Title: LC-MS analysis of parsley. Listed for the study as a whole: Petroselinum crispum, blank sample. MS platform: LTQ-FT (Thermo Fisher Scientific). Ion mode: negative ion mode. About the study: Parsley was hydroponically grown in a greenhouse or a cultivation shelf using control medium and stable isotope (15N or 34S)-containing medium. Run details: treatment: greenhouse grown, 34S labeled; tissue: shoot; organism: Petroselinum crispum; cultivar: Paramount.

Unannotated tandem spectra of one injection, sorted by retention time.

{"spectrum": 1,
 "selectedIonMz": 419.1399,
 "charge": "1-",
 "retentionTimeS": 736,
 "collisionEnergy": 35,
 "mz": [237.0620,289.1990,297.8571,343.2749,364.1436,374.3299,401.1437],
 "intensity": [100,3,2,10,6,4,13]}

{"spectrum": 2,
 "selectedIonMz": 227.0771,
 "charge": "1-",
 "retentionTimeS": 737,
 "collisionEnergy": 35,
 "mz": [181.0375],
 "intensity": [100]}

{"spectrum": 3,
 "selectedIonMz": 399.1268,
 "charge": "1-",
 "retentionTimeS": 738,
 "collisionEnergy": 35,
 "mz": [216.9644,237.1874,269.8881,279.1524,310.2110,315.0884,337.3761,338.9815,363.4463],
 "intensity": [83,19,44,93,36,100,97,27,77]}

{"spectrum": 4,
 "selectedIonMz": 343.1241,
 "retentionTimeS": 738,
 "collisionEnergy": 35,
 "mz": [100.9944,113.0533,119.0052,124.9995,130.9721,143.0412,149.0331,161.0332,163.0463,178.9535,181.1406,283.1106,325.2338],
 "intensity": [8,20,11,3,7,20,3,17,6,100,17,4,2]}

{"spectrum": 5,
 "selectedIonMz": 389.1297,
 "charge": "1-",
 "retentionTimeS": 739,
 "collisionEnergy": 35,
 "mz": [207.1231,283.1884,341.1988,343.1480,343.7945],
 "intensity": [10,1,1,100,1]}

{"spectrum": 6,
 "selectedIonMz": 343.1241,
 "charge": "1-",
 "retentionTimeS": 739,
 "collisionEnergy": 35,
 "mz": [100.9770,112.9669,119.0013,124.9280,131.0456,143.0320,149.0118,160.8792,163.0455,179.0090,181.0186,283.0471,325.1504],
 "intensity": [6,18,15,2,8,20,3,15,6,100,24,5,2]}

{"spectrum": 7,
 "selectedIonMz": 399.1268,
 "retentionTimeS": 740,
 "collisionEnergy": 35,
 "mz": [143.0388,177.1079,216.9781,277.0664,301.1524,339.1855,341.3801,355.4284,381.1373],
 "intensity": [41,23,70,100,17,57,29,33,53]}

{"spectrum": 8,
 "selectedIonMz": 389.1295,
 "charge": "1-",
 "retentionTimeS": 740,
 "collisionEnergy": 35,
 "mz": [207.0536,343.2413],
 "intensity": [5,100]}

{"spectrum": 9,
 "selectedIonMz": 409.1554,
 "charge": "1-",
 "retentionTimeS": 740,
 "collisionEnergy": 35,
 "mz": [183.8367,185.8004,226.9811,247.1393,272.1790,288.9955,325.0801,337.3572,354.9518,362.7471,391.0987],
 "intensity": [100,75,21,16,84,99,59,14,27,18,39]}

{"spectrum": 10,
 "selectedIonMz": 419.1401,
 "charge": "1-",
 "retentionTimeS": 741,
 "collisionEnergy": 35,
 "mz": [237.1638,291.3033,328.7246,335.2022,343.3489,400.3874,401.3373],
 "intensity": [100,6,5,4,16,4,3]}

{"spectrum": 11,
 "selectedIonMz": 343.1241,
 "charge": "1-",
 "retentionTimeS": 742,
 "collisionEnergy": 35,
 "mz": [100.9673,112.9450,118.9556,124.8933,130.9440,143.0549,148.9998,160.9593,163.0668,177.8110,178.9751,181.1364,283.0139,325.1758],
 "intensity": [10,23,17,2,9,20,4,23,9,1,100,39,5,3]}

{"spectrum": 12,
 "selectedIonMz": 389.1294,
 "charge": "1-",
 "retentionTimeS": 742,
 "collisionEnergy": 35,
 "mz": [174.8284,207.0024,225.0025,329.1184,340.8523,343.2068,371.1681],
 "intensity": [1,6,1,2,3,100,2]}

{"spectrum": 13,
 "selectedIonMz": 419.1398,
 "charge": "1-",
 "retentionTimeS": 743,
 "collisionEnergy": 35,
 "mz": [234.2312,236.9725,341.0414,343.2934,345.0351,347.2652,401.1919],
 "intensity": [10,100,8,39,11,27,51]}

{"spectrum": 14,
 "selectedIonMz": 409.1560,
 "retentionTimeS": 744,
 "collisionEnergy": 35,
 "mz": [156.8240,183.8953,187.1846,221.0843,227.1545,229.2142,254.0436,364.2201],
 "intensity": [63,50,100,25,31,44,44,47]}

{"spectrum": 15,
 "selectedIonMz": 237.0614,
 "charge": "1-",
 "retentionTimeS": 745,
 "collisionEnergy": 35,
 "mz": [131.1090,203.1139,221.0497],
 "intensity": [2,3,100]}

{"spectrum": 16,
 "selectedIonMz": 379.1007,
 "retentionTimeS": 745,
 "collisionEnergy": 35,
 "mz": [343.1412],
 "intensity": [100]}

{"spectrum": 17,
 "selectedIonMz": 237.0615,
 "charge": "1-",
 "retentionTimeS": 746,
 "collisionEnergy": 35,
 "mz": [86.9351,128.9657,219.0825,221.0317],
 "intensity": [100,52,14,1]}

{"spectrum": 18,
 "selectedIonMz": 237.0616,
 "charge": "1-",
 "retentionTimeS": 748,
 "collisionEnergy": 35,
 "mz": [86.8990,129.0451,219.0587],
 "intensity": [100,49,19]}

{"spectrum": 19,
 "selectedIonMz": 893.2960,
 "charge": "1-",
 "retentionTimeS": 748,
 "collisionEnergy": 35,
 "mz": [389.2981,415.4080,423.5176,502.8920,628.2835,760.8770],
 "intensity": [100,24,22,42,59,48]}

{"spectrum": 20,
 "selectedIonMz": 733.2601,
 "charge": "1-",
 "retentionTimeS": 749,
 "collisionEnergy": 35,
 "mz": [229.0909,503.3509,643.4736,686.9917],
 "intensity": [13,85,100,31]}

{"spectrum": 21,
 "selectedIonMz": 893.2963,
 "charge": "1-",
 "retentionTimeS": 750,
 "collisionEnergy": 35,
 "mz": [389.1272,477.2216,549.1739,806.5668],
 "intensity": [60,100,50,45]}

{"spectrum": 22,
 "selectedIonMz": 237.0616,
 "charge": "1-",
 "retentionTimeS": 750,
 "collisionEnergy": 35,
 "mz": [111.0297,114.9498,129.0225,219.0392,221.1423],
 "intensity": [2,3,100,31,1]}

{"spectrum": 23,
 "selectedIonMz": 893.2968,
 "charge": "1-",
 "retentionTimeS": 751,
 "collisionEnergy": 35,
 "mz": [389.0254,758.9785,776.9938,873.4387],
 "intensity": [33,60,100,18]}

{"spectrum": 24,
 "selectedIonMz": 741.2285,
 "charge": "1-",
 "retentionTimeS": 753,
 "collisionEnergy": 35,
 "mz": [237.0802,395.7509,397.2448,639.0437],
 "intensity": [50,55,47,100]}

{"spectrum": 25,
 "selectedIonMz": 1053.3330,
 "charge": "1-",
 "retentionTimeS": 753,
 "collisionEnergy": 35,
 "mz": [997.8220],
 "intensity": [100]}

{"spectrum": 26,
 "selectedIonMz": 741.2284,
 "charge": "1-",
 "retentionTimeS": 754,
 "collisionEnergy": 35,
 "mz": [237.0164,397.3247],
 "intensity": [100,43]}

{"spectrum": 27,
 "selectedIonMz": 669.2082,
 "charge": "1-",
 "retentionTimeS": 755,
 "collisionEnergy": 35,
 "mz": [503.1502],
 "intensity": [100]}

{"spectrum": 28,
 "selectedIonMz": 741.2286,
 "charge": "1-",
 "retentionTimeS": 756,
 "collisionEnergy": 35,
 "mz": [237.0402,343.3387,396.2198],
 "intensity": [100,12,9]}

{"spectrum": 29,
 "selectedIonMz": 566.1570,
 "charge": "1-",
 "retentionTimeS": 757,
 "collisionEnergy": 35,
 "mz": [323.0923,324.2441,404.0773,503.2542],
 "intensity": [9,7,10,100]}

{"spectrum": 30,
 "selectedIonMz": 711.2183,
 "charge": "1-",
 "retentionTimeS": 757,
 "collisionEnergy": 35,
 "mz": [207.4170,280.3005,539.4565],
 "intensity": [79,64,100]}

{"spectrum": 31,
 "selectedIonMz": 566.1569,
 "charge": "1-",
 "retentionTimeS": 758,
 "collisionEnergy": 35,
 "mz": [323.1677,324.0602,404.2328,503.1412],
 "intensity": [10,5,9,100]}

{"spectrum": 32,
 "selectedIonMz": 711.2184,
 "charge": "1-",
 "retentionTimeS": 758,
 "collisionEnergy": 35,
 "mz": [207.0397,428.2017,503.3485,660.3340],
 "intensity": [100,97,75,43]}

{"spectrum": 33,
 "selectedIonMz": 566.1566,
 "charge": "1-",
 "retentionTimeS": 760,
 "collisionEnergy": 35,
 "mz": [323.0958,324.2012,404.0076,503.1231],
 "intensity": [8,2,5,100]}

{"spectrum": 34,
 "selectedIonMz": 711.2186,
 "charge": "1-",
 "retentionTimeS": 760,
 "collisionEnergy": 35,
 "mz": [207.1007],
 "intensity": [100]}

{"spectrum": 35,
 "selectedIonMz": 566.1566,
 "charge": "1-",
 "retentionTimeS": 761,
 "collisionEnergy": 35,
 "mz": [323.2072,324.0856,404.1852,503.1544],
 "intensity": [1,3,10,100]}

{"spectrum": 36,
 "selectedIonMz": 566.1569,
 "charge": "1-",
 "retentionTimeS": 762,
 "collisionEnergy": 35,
 "mz": [324.1320,404.1924,503.1694],
 "intensity": [3,11,100]}

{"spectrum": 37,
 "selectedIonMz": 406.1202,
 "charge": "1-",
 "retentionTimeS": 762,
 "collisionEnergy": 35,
 "mz": [316.1518,343.2328,376.3029,388.3088],
 "intensity": [7,100,4,3]}

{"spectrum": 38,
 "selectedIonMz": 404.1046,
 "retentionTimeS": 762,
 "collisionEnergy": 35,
 "mz": [262.9940,266.0535,306.2822,322.6756,340.1701,385.0771],
 "intensity": [33,73,51,37,64,100]}

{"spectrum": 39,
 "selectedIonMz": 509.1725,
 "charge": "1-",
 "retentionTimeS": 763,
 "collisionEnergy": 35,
 "mz": [165.0135,167.1117,386.2939],
 "intensity": [100,8,2]}

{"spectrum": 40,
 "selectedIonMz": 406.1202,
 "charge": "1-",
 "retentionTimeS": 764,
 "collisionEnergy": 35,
 "mz": [168.1018,319.3030,343.2796,360.7963,376.2665],
 "intensity": [2,4,100,2,3]}

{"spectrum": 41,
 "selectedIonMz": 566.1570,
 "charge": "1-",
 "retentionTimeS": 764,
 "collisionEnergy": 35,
 "mz": [323.1440,324.1879,404.0428,503.1640],
 "intensity": [2,4,6,100]}

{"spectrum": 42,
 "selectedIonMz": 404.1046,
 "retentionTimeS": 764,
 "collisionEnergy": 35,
 "mz": [131.0813,237.9468,262.8856,289.0717,340.9196,385.6898],
 "intensity": [52,100,57,98,38,71]}

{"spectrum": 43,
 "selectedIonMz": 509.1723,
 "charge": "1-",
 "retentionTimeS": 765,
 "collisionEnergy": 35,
 "mz": [165.0893,166.0688,359.0665,389.9844,408.2534,466.4507,473.1453],
 "intensity": [100,6,15,21,8,21,9]}

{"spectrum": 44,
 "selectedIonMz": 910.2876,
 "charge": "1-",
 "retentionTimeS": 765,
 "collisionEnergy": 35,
 "mz": [707.4418],
 "intensity": [100]}

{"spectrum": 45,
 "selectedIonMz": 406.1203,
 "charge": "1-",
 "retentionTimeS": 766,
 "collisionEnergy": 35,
 "mz": [180.8768,185.0624,221.0573,267.0008,285.2473,316.1335,331.0464,343.2138,346.3774,376.3080,387.1578,388.2547],
 "intensity": [4,2,2,2,14,4,2,100,2,1,5,2]}

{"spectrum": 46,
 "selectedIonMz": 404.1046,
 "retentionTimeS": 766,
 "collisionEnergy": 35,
 "mz": [263.1743,296.3060,322.7303,341.2292,386.3255],
 "intensity": [69,57,100,60,36]}

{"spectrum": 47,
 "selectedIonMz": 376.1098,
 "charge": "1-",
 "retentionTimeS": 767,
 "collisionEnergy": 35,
 "mz": [358.2466],
 "intensity": [100]}

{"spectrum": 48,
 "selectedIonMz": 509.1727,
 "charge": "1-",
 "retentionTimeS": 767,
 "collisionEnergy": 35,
 "mz": [164.9779,167.1994,347.3521,408.3073,473.3156,491.4060],
 "intensity": [100,2,1,1,4,2]}

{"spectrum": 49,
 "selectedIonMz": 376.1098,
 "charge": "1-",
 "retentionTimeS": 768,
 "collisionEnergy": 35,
 "mz": [240.0042,332.1989,358.1427],
 "intensity": [39,55,100]}

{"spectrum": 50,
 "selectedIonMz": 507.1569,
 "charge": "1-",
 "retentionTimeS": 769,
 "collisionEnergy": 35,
 "mz": [163.0101,164.9121,192.7799,286.0988,406.3922,417.8216,444.1981],
 "intensity": [22,100,2,2,2,1,1]}

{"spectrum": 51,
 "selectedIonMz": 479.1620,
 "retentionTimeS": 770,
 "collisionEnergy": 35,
 "mz": [134.9977,135.9059,165.0321,167.1763,178.9486,341.3226,343.2246,378.3484,416.2018,433.1841,461.0798],
 "intensity": [21,1,100,2,2,1,3,3,1,3,4]}

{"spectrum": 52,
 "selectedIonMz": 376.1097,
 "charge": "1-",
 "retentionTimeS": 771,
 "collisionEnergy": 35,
 "mz": [201.8296,310.2249,358.2324],
 "intensity": [100,100,71]}

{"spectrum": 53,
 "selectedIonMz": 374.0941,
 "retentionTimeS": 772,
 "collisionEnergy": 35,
 "mz": [170.9943,238.2621,311.0802,356.2836,357.0431],
 "intensity": [38,79,100,100,37]}

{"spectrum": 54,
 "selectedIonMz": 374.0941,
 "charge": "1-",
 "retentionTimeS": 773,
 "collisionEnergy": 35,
 "mz": [339.2670,356.0629],
 "intensity": [21,100]}

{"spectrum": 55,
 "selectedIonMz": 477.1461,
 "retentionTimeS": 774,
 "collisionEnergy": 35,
 "mz": [135.0116,164.9896,237.1241,314.9796,335.2305,341.1235,375.8102,379.2582,459.1848,461.2605],
 "intensity": [72,100,5,2,3,18,2,3,2,2]}

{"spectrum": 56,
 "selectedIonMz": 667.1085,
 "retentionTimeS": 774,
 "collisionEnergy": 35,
 "mz": [349.3856,353.1873,355.0270,381.2268,398.4026,429.1864,452.9984,459.3993,566.2194,603.2004,604.2461],
 "intensity": [5,15,15,4,5,4,7,12,30,100,20]}

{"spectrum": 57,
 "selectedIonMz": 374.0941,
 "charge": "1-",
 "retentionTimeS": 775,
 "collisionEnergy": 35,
 "mz": [312.0796,342.9757,356.1906],
 "intensity": [100,39,97]}

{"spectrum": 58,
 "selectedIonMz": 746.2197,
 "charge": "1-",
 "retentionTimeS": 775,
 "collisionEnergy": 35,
 "mz": [403.2206,433.5261,476.0105,496.4651,509.4525,540.9415,556.0677,666.2905,682.4814],
 "intensity": [97,32,38,35,29,74,53,100,76]}

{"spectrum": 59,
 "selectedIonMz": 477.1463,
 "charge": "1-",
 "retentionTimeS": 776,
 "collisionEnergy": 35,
 "mz": [134.9797,165.0751,308.1021,341.1596,372.1181,393.1476,459.3705],
 "intensity": [100,49,1,7,1,2,2]}

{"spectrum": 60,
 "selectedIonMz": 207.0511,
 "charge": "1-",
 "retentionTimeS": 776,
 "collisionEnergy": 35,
 "mz": [86.9589,116.9466,135.0361,141.0159,159.0745,161.0023,189.0576],
 "intensity": [3,100,2,1,1,2,20]}
